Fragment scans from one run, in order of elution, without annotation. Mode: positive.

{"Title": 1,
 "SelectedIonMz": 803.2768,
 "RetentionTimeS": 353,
 "x": [129.097, 158.964, 161.024, 259.945, 287.197, 288.145, 323.106, 375.124, 384.843, 390.824, 408.280, 418.847, 457.857, 459.229, 462.853, 464.877, 532.019, 537.392, 538.394, 539.371, 540.337, 630.064, 630.219, 632.499, 672.015, 720.042, 799.275, 801.497],
 "RelativeIntensity": [34, 41, 30, 37, 42, 45, 32, 33, 43, 39, 32, 37, 45, 34, 51, 36, 42, 57, 100, 32, 39, 33, 40, 37, 38, 37, 47, 95]}

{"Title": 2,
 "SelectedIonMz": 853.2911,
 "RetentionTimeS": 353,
 "x": [135.002, 138.908, 140.952, 183.150, 306.855, 322.909, 359.985, 362.940, 371.180, 379.311, 383.813, 385.167, 441.232, 453.189, 464.684, 537.394, 538.389, 565.192, 579.826, 584.797, 627.025, 684.085, 775.452, 793.344, 807.986, 812.377, 812.655, 851.647],
 "RelativeIntensity": [73, 54, 75, 71, 81, 56, 100, 63, 48, 96, 65, 63, 60, 52, 73, 71, 85, 75, 58, 77, 71, 77, 60, 67, 52, 67, 63, 56]}

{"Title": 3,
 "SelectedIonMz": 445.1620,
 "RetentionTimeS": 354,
 "x": [126.920, 131.951, 173.065, 180.996, 193.033, 205.100, 211.179, 215.081, 241.120, 242.051, 242.079, 245.045, 267.072, 278.129, 307.065, 315.177, 324.327, 324.730, 325.321, 359.249, 370.992, 373.203, 383.162, 384.148, 419.181, 420.156, 420.458],
 "RelativeIntensity": [38, 71, 88, 81, 100, 79, 75, 42, 75, 65, 71, 65, 56, 87, 37, 79, 56, 10, 60, 77, 35, 62, 35, 65, 73, 67, 35]}

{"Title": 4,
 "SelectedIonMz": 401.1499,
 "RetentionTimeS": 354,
 "x": [143.013, 143.993, 150.987, 199.125, 208.918, 214.171, 225.150, 241.887, 258.942, 265.766, 283.259, 284.259, 285.765, 340.172, 378.908, 379.830, 396.895],
 "RelativeIntensity": [31, 39, 34, 28, 18, 33, 35, 14, 21, 34, 100, 62, 18, 21, 24, 23, 26]}

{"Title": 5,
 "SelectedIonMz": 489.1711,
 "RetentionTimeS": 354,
 "x": [230.974, 233.093, 236.987, 245.123, 273.001, 273.159, 276.839, 283.261, 288.991, 312.857, 318.955, 319.894, 335.851, 339.042, 355.130, 365.154, 366.155, 382.154, 383.151, 398.054, 399.138, 419.153, 419.190, 421.152, 429.352, 437.194, 444.222, 453.274],
 "RelativeIntensity": [48, 66, 26, 100, 89, 64, 50, 48, 44, 48, 40, 69, 82, 32, 68, 74, 48, 64, 56, 64, 66, 56, 90, 56, 44, 100, 71, 69]}

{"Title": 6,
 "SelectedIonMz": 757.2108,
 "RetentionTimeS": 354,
 "x": [123.935, 154.992, 155.067, 158.964, 174.051, 226.948, 232.092, 235.189, 256.906, 267.889, 315.184, 367.157, 389.951, 418.872, 419.214, 425.045, 442.855, 463.192, 483.963, 487.397, 500.815, 537.381, 538.405, 557.107, 681.953, 712.350, 720.363, 740.420],
 "RelativeIntensity": [52, 100, 67, 65, 67, 55, 63, 68, 92, 75, 85, 57, 85, 52, 52, 88, 68, 63, 57, 60, 52, 80, 55, 53, 55, 53, 93, 70]}

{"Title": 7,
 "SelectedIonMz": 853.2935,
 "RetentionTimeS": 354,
 "x": [123.938, 125.871, 158.962, 226.946, 240.098, 243.943, 297.817, 313.188, 313.265, 330.011, 372.174, 377.159, 398.824, 412.898, 415.153, 433.880, 456.130, 478.144, 538.393, 539.454, 562.565, 640.952, 663.001, 663.140, 713.031, 715.063, 727.775, 821.108],
 "RelativeIntensity": [71, 56, 73, 75, 90, 48, 83, 83, 73, 62, 100, 54, 62, 69, 77, 75, 73, 79, 58, 85, 54, 69, 79, 62, 60, 63, 52, 60]}

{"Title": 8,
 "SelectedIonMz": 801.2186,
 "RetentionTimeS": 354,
 "x": [158.964, 202.048, 226.957, 259.891, 288.921, 301.202, 357.154, 369.147, 372.174, 372.861, 415.011, 454.139, 504.394, 512.147, 537.403, 537.432, 538.397, 577.356, 578.380, 584.590, 630.299, 634.067, 705.748, 715.648, 741.021, 752.360, 798.522, 801.229],
 "RelativeIntensity": [69, 93, 80, 80, 62, 100, 64, 73, 85, 65, 69, 78, 60, 62, 96, 85, 85, 69, 87, 80, 58, 64, 91, 71, 69, 62, 62, 71]}

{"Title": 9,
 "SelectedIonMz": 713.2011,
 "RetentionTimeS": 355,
 "x": [112.051, 143.015, 169.875, 183.101, 199.074, 199.094, 200.089, 215.084, 282.953, 287.143, 288.926, 332.155, 369.128, 371.172, 376.220, 391.194, 421.953, 444.830, 458.288, 463.251, 471.803, 508.258, 546.689, 551.208, 604.095, 675.730, 690.811, 692.816],
 "RelativeIntensity": [81, 60, 60, 62, 93, 76, 88, 64, 95, 67, 66, 84, 55, 74, 67, 62, 55, 76, 59, 100, 50, 50, 64, 60, 50, 55, 67, 62]}

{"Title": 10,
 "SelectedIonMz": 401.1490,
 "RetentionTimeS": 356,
 "x": [101.055, 133.066, 135.143, 148.898, 168.054, 179.793, 226.909, 238.189, 250.178, 253.025, 283.262, 284.266, 284.271, 294.054, 297.267, 318.238, 384.359],
 "RelativeIntensity": [58, 51, 22, 42, 38, 44, 52, 29, 25, 12, 77, 70, 100, 5, 9, 32, 23]}

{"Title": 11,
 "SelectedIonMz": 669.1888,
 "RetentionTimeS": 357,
 "x": [133.991, 139.065, 184.897, 199.094, 227.113, 232.086, 271.140, 273.140, 343.137, 371.130, 371.161, 377.890, 385.194, 391.178, 413.253, 454.805, 463.249, 484.116, 518.119, 535.113, 537.413, 538.396, 540.957, 551.185, 562.286, 611.390, 648.750, 666.932],
 "RelativeIntensity": [59, 47, 53, 75, 44, 42, 100, 43, 35, 42, 28, 35, 52, 62, 36, 46, 51, 36, 62, 41, 37, 40, 41, 40, 42, 53, 53, 33]}

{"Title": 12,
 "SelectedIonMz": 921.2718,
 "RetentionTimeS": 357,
 "x": [166.020, 204.961, 247.931, 289.150, 339.952, 342.931, 343.251, 369.942, 407.180, 408.187, 409.192, 433.948, 524.011, 537.389, 538.394, 539.399, 545.952, 564.000, 565.962, 597.883, 657.972, 675.989, 677.970, 678.983, 696.667, 723.496, 789.984, 856.260],
 "RelativeIntensity": [33, 35, 73, 33, 36, 40, 30, 30, 97, 53, 47, 47, 31, 91, 35, 58, 31, 31, 61, 35, 36, 31, 53, 47, 34, 44, 100, 35]}

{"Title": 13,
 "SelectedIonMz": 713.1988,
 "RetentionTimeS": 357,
 "x": [156.074, 235.094, 243.108, 271.898, 325.992, 331.166, 340.940, 341.922, 356.286, 359.203, 367.062, 371.153, 372.155, 376.131, 389.189, 402.817, 403.176, 418.864, 423.790, 426.955, 444.839, 463.243, 507.142, 534.561, 538.738, 544.142, 617.078, 675.378],
 "RelativeIntensity": [87, 67, 58, 69, 47, 69, 82, 65, 73, 45, 100, 55, 45, 78, 62, 64, 65, 55, 65, 51, 42, 62, 49, 53, 55, 73, 38, 73]}

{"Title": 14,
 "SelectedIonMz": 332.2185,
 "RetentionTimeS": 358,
 "x": [115.843, 127.868, 133.980, 143.034, 219.965, 240.268, 241.274, 273.163],
 "RelativeIntensity": [37, 35, 28, 24, 36, 100, 75, 24]}

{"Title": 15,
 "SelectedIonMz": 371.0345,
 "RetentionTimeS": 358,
 "x": [120.056, 160.020, 171.014, 220.025, 238.131, 248.806, 263.203, 283.257, 315.202, 329.209, 330.938, 355.066, 369.284, 369.414],
 "RelativeIntensity": [9, 70, 61, 83, 85, 9, 100, 98, 50, 50, 50, 22, 69, 28]}

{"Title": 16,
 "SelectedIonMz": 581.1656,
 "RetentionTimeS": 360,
 "x": [107.970, 142.055, 171.058, 177.121, 199.088, 224.935, 257.915, 258.894, 259.115, 317.918, 321.099, 348.177, 357.136, 359.128, 364.185, 364.812, 371.161, 392.183, 413.104, 415.072, 423.135, 461.968, 474.123, 522.427, 523.419, 572.908, 579.333],
 "RelativeIntensity": [70, 63, 76, 61, 100, 17, 85, 63, 52, 59, 44, 69, 65, 63, 85, 50, 57, 94, 41, 50, 67, 57, 46, 52, 57, 26, 61]}

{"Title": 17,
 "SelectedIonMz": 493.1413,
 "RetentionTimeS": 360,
 "x": [111.040, 112.053, 127.039, 151.107, 158.980, 160.126, 179.119, 194.135, 201.124, 207.978, 243.107, 251.003, 254.992, 269.975, 273.001, 288.152, 292.193, 305.967, 308.025, 338.962, 369.135, 401.109, 404.941, 419.168, 423.185, 437.186, 446.150, 491.197],
 "RelativeIntensity": [38, 48, 36, 35, 56, 55, 39, 41, 43, 42, 35, 36, 38, 36, 51, 39, 38, 42, 50, 39, 48, 39, 39, 100, 39, 41, 36, 91]}

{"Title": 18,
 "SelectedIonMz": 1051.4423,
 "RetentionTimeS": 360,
 "x": [129.056, 210.945, 268.241, 275.166, 357.155, 371.158, 372.170, 405.177, 415.113, 441.115, 537.401, 537.782, 538.394, 538.623, 539.392, 540.403, 559.218, 643.120, 670.690, 704.332, 720.753, 752.317, 781.344, 788.638, 836.476, 846.991, 882.408, 927.252],
 "RelativeIntensity": [30, 28, 16, 23, 16, 22, 25, 17, 25, 16, 100, 17, 73, 21, 30, 21, 16, 26, 18, 21, 18, 20, 17, 19, 18, 16, 27, 19]}

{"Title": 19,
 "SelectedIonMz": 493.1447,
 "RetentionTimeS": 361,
 "x": [113.060, 125.987, 127.032, 142.055, 155.064, 171.066, 204.978, 223.799, 227.131, 243.132, 246.890, 251.088, 259.110, 284.760, 294.361, 301.900, 322.201, 351.180, 357.132, 365.155, 366.163, 384.155, 385.175, 401.173, 405.165, 421.176, 422.215, 428.132],
 "RelativeIntensity": [63, 72, 86, 69, 58, 74, 62, 65, 58, 74, 54, 100, 75, 95, 91, 77, 69, 71, 60, 60, 66, 57, 55, 69, 62, 63, 71, 55]}

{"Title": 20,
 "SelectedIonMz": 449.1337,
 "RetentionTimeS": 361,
 "x": [111.092, 127.038, 196.848, 200.983, 205.012, 209.110, 213.994, 220.273, 223.025, 240.984, 255.001, 273.775, 283.284, 322.991, 335.136, 336.157, 343.978, 383.162, 387.157, 388.165, 402.150, 405.169, 410.160, 419.164, 423.172, 431.218, 437.198, 447.277],
 "RelativeIntensity": [36, 100, 46, 47, 38, 32, 52, 44, 33, 54, 39, 48, 48, 45, 35, 33, 30, 31, 52, 37, 31, 46, 49, 40, 35, 32, 42, 39]}

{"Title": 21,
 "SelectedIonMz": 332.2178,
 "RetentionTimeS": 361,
 "x": [142.929, 172.114, 199.040, 209.153, 219.042, 240.270, 269.984, 275.146, 326.395, 330.293],
 "RelativeIntensity": [18, 42, 37, 6, 32, 100, 41, 43, 22, 46]}

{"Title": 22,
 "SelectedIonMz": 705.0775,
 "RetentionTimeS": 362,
 "x": [129.055, 142.031, 162.923, 173.089, 199.060, 226.954, 235.091, 353.145, 353.246, 357.144, 358.147, 359.139, 362.929, 366.231, 371.163, 372.157, 373.158, 382.340, 386.156, 386.805, 387.142, 486.054, 545.053, 566.272, 656.086, 698.391, 703.349, 703.391],
 "RelativeIntensity": [23, 29, 31, 23, 32, 21, 21, 29, 21, 62, 31, 40, 24, 23, 100, 26, 25, 21, 26, 21, 28, 24, 18, 20, 23, 24, 24, 22]}

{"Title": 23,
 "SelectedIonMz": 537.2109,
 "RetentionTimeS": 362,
 "x": [102.054, 142.055, 156.074, 158.962, 171.988, 219.075, 253.903, 271.150, 309.042, 320.204, 364.451, 365.135, 367.237, 371.161, 372.170, 402.154, 402.186, 423.156, 424.188, 429.864, 435.224, 454.903, 462.991, 477.205, 483.849, 528.788, 530.070, 534.368],
 "RelativeIntensity": [78, 84, 58, 88, 58, 24, 50, 84, 76, 58, 40, 60, 30, 70, 60, 70, 100, 78, 70, 50, 36, 56, 84, 70, 64, 74, 32, 64]}

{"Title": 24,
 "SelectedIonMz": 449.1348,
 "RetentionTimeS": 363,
 "x": [137.829, 160.963, 187.101, 222.969, 233.072, 254.995, 258.996, 259.031, 265.218, 282.086, 285.160, 302.015, 323.192, 326.953, 337.081, 341.414, 351.143, 363.073, 368.287, 369.138, 383.158, 387.136, 388.157, 401.167, 409.185, 419.129, 419.169, 423.164],
 "RelativeIntensity": [62, 72, 49, 59, 75, 85, 89, 84, 64, 79, 61, 56, 64, 57, 57, 56, 52, 59, 64, 54, 62, 100, 51, 72, 54, 61, 97, 54]}

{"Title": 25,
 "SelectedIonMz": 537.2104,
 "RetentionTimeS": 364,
 "x": [171.053, 199.091, 276.201, 295.038, 304.952, 308.346, 312.203, 333.921, 345.942, 351.121, 369.220, 371.157, 371.372, 386.059, 386.434, 394.903, 408.188, 410.181, 447.168, 477.223, 484.226, 494.334, 516.105, 535.316],
 "RelativeIntensity": [34, 52, 51, 79, 42, 63, 54, 82, 34, 45, 34, 45, 39, 24, 54, 66, 54, 61, 63, 44, 56, 37, 38, 100]}

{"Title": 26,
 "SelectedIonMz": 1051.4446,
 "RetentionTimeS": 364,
 "x": [243.940, 296.866, 335.202, 350.897, 357.155, 371.164, 372.167, 387.139, 421.239, 448.857, 467.830, 510.172, 523.160, 536.759, 537.266, 537.391, 537.451, 538.401, 539.388, 541.069, 596.261, 599.355, 697.982, 705.291, 706.383, 858.096, 905.491, 991.948],
 "RelativeIntensity": [10, 8, 7, 8, 7, 8, 10, 8, 7, 10, 8, 9, 9, 8, 10, 100, 10, 41, 11, 8, 7, 9, 10, 8, 11, 9, 7, 11]}

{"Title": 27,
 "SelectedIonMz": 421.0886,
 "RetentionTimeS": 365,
 "x": [146.982, 147.071, 147.989, 149.023, 175.164, 187.957, 203.045, 216.868, 221.056, 222.060, 234.997, 239.063, 247.062, 257.974, 260.064, 313.202, 320.667, 321.147, 322.141, 323.156, 337.125, 352.801, 394.196, 419.178],
 "RelativeIntensity": [100, 18, 36, 40, 38, 30, 27, 17, 83, 32, 40, 39, 50, 5, 36, 25, 27, 87, 28, 19, 30, 5, 36, 31]}

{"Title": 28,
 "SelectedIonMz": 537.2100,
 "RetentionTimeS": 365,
 "x": [135.007, 135.915, 183.029, 215.096, 218.063, 227.287, 277.101, 283.951, 294.143, 300.992, 322.048, 325.134, 331.162, 340.731, 364.808, 371.164, 376.722, 385.023, 402.162, 409.923, 424.168, 424.254, 429.278, 432.145, 437.253, 493.184, 511.751, 534.331],
 "RelativeIntensity": [76, 54, 44, 61, 46, 54, 68, 100, 63, 59, 56, 59, 44, 93, 46, 59, 70, 61, 44, 47, 47, 51, 41, 47, 97, 39, 64, 64]}

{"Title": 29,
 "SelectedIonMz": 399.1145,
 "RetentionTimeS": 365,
 "x": [98.990, 125.001, 199.072, 207.175, 212.030, 230.911, 283.261, 309.270, 311.296, 313.992, 329.199, 396.214],
 "RelativeIntensity": [100, 41, 29, 5, 22, 41, 42, 49, 43, 47, 40, 51]}

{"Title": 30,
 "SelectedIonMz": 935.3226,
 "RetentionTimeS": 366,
 "x": [146.985, 221.053, 222.063, 264.839, 303.684, 321.152, 323.160, 357.166, 371.169, 377.206, 383.217, 395.291, 409.765, 421.234, 422.242, 423.230, 507.133, 508.147, 509.188, 533.729, 537.366, 539.062, 552.873, 643.020, 676.103, 729.871, 781.923, 805.529],
 "RelativeIntensity": [29, 30, 23, 28, 30, 26, 26, 30, 30, 25, 25, 28, 36, 100, 75, 28, 35, 32, 26, 26, 23, 23, 33, 32, 35, 24, 25, 33]}

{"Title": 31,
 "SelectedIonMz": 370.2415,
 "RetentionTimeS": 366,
 "x": [100.031, 100.112, 101.112, 104.062, 105.098, 107.050, 119.089, 133.934, 142.160, 143.163, 146.097, 149.952, 153.031, 171.011, 185.032, 190.975, 202.183, 223.135, 239.035, 248.151, 255.221, 305.038, 324.332, 325.319, 327.190, 331.209, 347.086, 368.437],
 "RelativeIntensity": [6, 61, 12, 19, 6, 9, 7, 9, 100, 25, 10, 6, 6, 13, 6, 9, 21, 10, 14, 9, 6, 12, 10, 11, 7, 6, 7, 14]}

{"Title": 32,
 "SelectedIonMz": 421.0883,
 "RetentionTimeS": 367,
 "x": [111.080, 146.991, 203.048, 211.008, 221.060, 286.155, 309.094, 321.147, 331.158, 403.392, 419.161, 419.194],
 "RelativeIntensity": [40, 42, 45, 10, 52, 25, 35, 100, 17, 25, 24, 80]}

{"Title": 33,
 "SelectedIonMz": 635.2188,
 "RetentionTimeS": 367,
 "x": [129.985, 158.072, 175.145, 182.964, 227.071, 292.929, 298.920, 308.224, 313.163, 316.037, 335.154, 357.123, 357.162, 371.162, 394.788, 409.076, 419.181, 467.851, 471.206, 481.239, 492.706, 502.826, 511.440, 558.051, 590.253, 618.042, 620.702, 633.431],
 "RelativeIntensity": [37, 44, 65, 49, 62, 73, 65, 54, 22, 51, 87, 64, 46, 100, 52, 30, 49, 65, 59, 59, 27, 43, 16, 67, 54, 78, 83, 49]}

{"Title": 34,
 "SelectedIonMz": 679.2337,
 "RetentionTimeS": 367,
 "x": [195.958, 221.065, 267.108, 280.147, 288.926, 333.201, 357.158, 365.129, 371.145, 371.158, 371.166, 372.162, 390.871, 405.105, 439.169, 449.865, 489.090, 508.366, 517.933, 537.394, 538.410, 544.639, 590.533, 667.714, 669.798, 674.877, 676.196, 677.495],
 "RelativeIntensity": [47, 61, 61, 90, 78, 63, 66, 61, 64, 61, 85, 85, 44, 68, 42, 42, 61, 49, 56, 41, 100, 64, 59, 51, 53, 41, 41, 44]}

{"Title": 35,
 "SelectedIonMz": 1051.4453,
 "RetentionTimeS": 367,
 "x": [226.948, 226.996, 245.088, 283.060, 288.930, 357.142, 371.162, 372.158, 419.181, 537.393, 538.395, 539.377, 539.392, 540.394, 578.097, 595.186, 595.764, 606.744, 635.451, 664.278, 676.097, 692.073, 706.313, 706.350, 762.988, 786.760, 951.246, 969.856],
 "RelativeIntensity": [8, 8, 8, 8, 8, 9, 14, 7, 7, 100, 50, 7, 9, 7, 8, 9, 7, 7, 6, 9, 9, 7, 7, 8, 9, 8, 7, 7]}

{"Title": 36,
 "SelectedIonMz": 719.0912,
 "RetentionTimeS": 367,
 "x": [135.005, 235.097, 305.709, 346.960, 357.128, 368.837, 369.162, 371.160, 372.153, 373.124, 373.146, 402.957, 425.205, 462.562, 475.133, 537.385, 538.378, 541.110, 589.093, 601.056, 627.165, 631.404, 649.450, 682.280, 688.433, 699.307, 709.083, 715.382],
 "RelativeIntensity": [33, 21, 18, 19, 22, 16, 20, 100, 17, 24, 24, 12, 18, 13, 15, 21, 17, 16, 27, 19, 18, 29, 21, 15, 17, 23, 19, 12]}

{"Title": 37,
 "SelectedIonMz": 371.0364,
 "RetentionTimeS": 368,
 "x": [95.084, 100.114, 104.058, 111.906, 113.893, 132.175, 137.099, 142.159, 144.024, 150.132, 202.182, 295.222, 296.873, 313.089, 318.945, 324.291, 324.334, 325.324, 355.216, 368.336, 368.405],
 "RelativeIntensity": [17, 32, 12, 11, 18, 12, 10, 100, 13, 14, 33, 16, 6, 14, 21, 23, 13, 16, 12, 10, 12]}

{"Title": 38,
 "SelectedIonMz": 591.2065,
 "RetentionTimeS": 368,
 "x": [169.101, 204.978, 220.955, 229.052, 246.062, 282.166, 298.893, 303.074, 350.871, 365.135, 369.147, 371.153, 372.170, 378.931, 382.862, 383.158, 412.376, 432.182, 477.118, 515.083, 521.168, 531.904, 536.869, 554.086, 572.098, 588.345],
 "RelativeIntensity": [24, 47, 24, 57, 47, 50, 53, 39, 42, 100, 30, 41, 39, 53, 49, 66, 24, 30, 33, 41, 38, 36, 53, 45, 36, 43]}

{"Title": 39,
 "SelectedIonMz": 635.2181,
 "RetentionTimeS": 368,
 "x": [173.794, 177.113, 226.951, 265.160, 290.088, 339.314, 343.240, 352.140, 392.321, 392.963, 402.382, 404.897, 404.985, 431.789, 471.176, 486.776, 488.356, 501.112, 529.218, 534.322, 541.036, 565.159, 580.349, 633.210],
 "RelativeIntensity": [21, 89, 100, 51, 21, 18, 61, 34, 75, 52, 8, 79, 52, 8, 52, 8, 69, 48, 48, 48, 16, 80, 52, 54]}

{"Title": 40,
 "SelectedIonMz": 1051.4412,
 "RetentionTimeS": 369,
 "x": [145.962, 157.076, 178.964, 189.049, 357.142, 358.141, 369.216, 371.166, 372.180, 392.293, 395.322, 418.668, 443.153, 506.120, 530.262, 536.048, 537.396, 538.389, 539.391, 539.579, 539.722, 540.393, 571.056, 660.104, 875.327, 913.677, 921.249, 927.560],
 "RelativeIntensity": [5, 7, 6, 7, 8, 6, 6, 6, 9, 6, 7, 8, 5, 7, 6, 5, 100, 35, 15, 6, 6, 6, 7, 6, 10, 6, 7, 8]}

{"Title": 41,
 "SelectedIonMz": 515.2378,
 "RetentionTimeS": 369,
 "x": [115.022, 115.146, 122.099, 133.034, 143.016, 143.039, 153.061, 161.026, 162.939, 185.992, 189.134, 207.141, 207.964, 213.110, 356.301, 358.163, 365.135, 366.136, 405.165, 432.323, 460.284, 483.031, 512.305],
 "RelativeIntensity": [48, 26, 35, 100, 32, 27, 48, 36, 27, 30, 48, 32, 37, 44, 27, 39, 40, 29, 25, 26, 41, 5, 50]}

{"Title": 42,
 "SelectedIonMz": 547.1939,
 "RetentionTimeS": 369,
 "x": [245.129, 278.136, 284.267, 291.072, 334.994, 346.834, 368.360, 391.151, 394.334, 411.496, 432.277, 439.386, 450.258, 462.550, 463.175, 467.030, 478.545, 505.262, 527.960, 545.369],
 "RelativeIntensity": [16, 50, 73, 42, 61, 52, 31, 65, 31, 74, 53, 34, 100, 26, 58, 37, 65, 68, 63, 45]}

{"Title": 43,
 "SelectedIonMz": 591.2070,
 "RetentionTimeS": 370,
 "x": [198.973, 250.137, 255.215, 320.878, 333.201, 334.896, 357.143, 361.853, 371.161, 372.166, 377.871, 389.189, 392.313, 402.841, 405.057, 412.356, 457.202, 509.781, 531.313, 545.276, 547.281, 549.122, 574.376, 589.398],
 "RelativeIntensity": [44, 34, 26, 37, 27, 21, 27, 35, 100, 33, 35, 36, 25, 28, 24, 17, 46, 48, 25, 35, 34, 47, 37, 12]}

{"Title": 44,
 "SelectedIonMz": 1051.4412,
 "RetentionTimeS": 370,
 "x": [151.969, 253.178, 352.159, 353.014, 365.131, 369.254, 371.165, 373.165, 420.854, 429.122, 455.858, 456.130, 474.821, 482.148, 534.906, 537.257, 537.392, 538.397, 539.411, 559.346, 565.666, 705.325, 766.566, 767.757, 823.963, 879.998, 935.196, 1002.361],
 "RelativeIntensity": [7, 7, 6, 6, 6, 5, 10, 6, 5, 7, 5, 7, 5, 6, 6, 5, 100, 42, 11, 5, 5, 5, 6, 6, 6, 6, 5, 5]}

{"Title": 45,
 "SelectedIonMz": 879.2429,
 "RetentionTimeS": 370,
 "x": [107.960, 155.970, 226.939, 264.868, 278.050, 286.055, 305.898, 320.978, 347.209, 349.099, 364.443, 365.136, 366.138, 367.138, 371.152, 383.895, 414.221, 443.204, 454.266, 486.032, 531.120, 537.385, 538.407, 583.859, 589.180, 733.817, 794.299, 844.918],
 "RelativeIntensity": [35, 29, 29, 41, 28, 29, 28, 29, 25, 35, 33, 100, 66, 34, 51, 36, 25, 52, 31, 43, 26, 43, 31, 41, 41, 32, 33, 26]}

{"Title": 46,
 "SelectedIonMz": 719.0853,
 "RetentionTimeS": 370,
 "x": [107.966, 120.006, 120.152, 128.955, 158.955, 226.945, 247.218, 271.881, 303.934, 315.199, 357.136, 365.147, 371.154, 371.203, 372.164, 373.165, 379.028, 387.119, 501.118, 537.389, 540.393, 552.106, 577.882, 579.328, 589.108, 657.351, 694.704, 699.460],
 "RelativeIntensity": [34, 43, 21, 36, 33, 39, 51, 30, 30, 38, 37, 30, 98, 32, 100, 32, 29, 32, 33, 31, 45, 28, 32, 23, 28, 24, 32, 33]}

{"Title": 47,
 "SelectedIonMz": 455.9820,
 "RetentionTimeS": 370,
 "x": [111.002, 156.946, 179.156, 182.991, 242.082, 247.043, 301.887, 305.856, 319.265, 331.209, 355.127, 359.913, 371.166, 372.166, 373.150, 394.192, 397.252, 435.478, 453.215, 454.296],
 "RelativeIntensity": [35, 27, 9, 22, 29, 25, 23, 32, 12, 29, 22, 45, 100, 26, 25, 23, 33, 19, 17, 27]}

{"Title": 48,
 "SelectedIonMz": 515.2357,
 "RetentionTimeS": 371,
 "x": [107.968, 115.018, 137.052, 143.014, 175.132, 177.079, 202.003, 273.163, 317.698, 319.080, 331.412, 353.662, 355.945, 365.128, 371.161, 371.284, 372.170, 389.445, 391.903, 405.133, 410.309, 411.237, 411.302, 438.919, 451.154, 498.258, 513.297, 513.391],
 "RelativeIntensity": [42, 40, 28, 100, 28, 25, 11, 29, 4, 20, 33, 30, 18, 30, 30, 28, 17, 33, 25, 34, 59, 28, 35, 19, 27, 37, 47, 27]}

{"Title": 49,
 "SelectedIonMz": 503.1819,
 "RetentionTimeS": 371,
 "x": [120.038, 224.022, 233.127, 260.103, 275.081, 283.328, 330.214, 355.130, 367.238, 381.089, 396.487, 406.753, 419.170, 422.019, 441.149, 454.279, 458.825, 460.165, 463.814, 468.144, 468.312],
 "RelativeIntensity": [15, 31, 100, 20, 71, 22, 49, 58, 91, 58, 47, 22, 56, 33, 67, 100, 51, 76, 56, 29, 67]}

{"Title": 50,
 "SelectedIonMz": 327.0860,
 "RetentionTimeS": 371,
 "x": [98.973, 105.068, 148.933, 184.210, 186.222, 187.219, 193.199, 203.905, 238.070, 261.066, 265.019, 265.137],
 "RelativeIntensity": [70, 81, 53, 58, 70, 100, 70, 8, 73, 16, 8, 52]}

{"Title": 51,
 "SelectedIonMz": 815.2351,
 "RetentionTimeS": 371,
 "x": [172.049, 268.088, 274.154, 313.184, 314.034, 371.188, 372.170, 399.178, 402.853, 411.161, 439.157, 476.123, 483.342, 503.701, 505.875, 508.214, 512.445, 523.274, 537.384, 539.505, 554.391, 679.819, 729.091, 731.318, 733.375, 747.358, 769.313, 783.376],
 "RelativeIntensity": [86, 73, 56, 89, 59, 60, 76, 57, 54, 73, 49, 52, 46, 52, 62, 78, 48, 52, 100, 49, 62, 63, 51, 48, 67, 52, 54, 73]}

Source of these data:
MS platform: maXis
Extract: methanol
Run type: standard
Material: N-methyl-metacryloyl-lupinine
Method: Bruker maXis qTOF, C18, positive ESI, data-dependent MS/MS
Data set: Pretwick Phytochemical Library (NIH)
MassIVE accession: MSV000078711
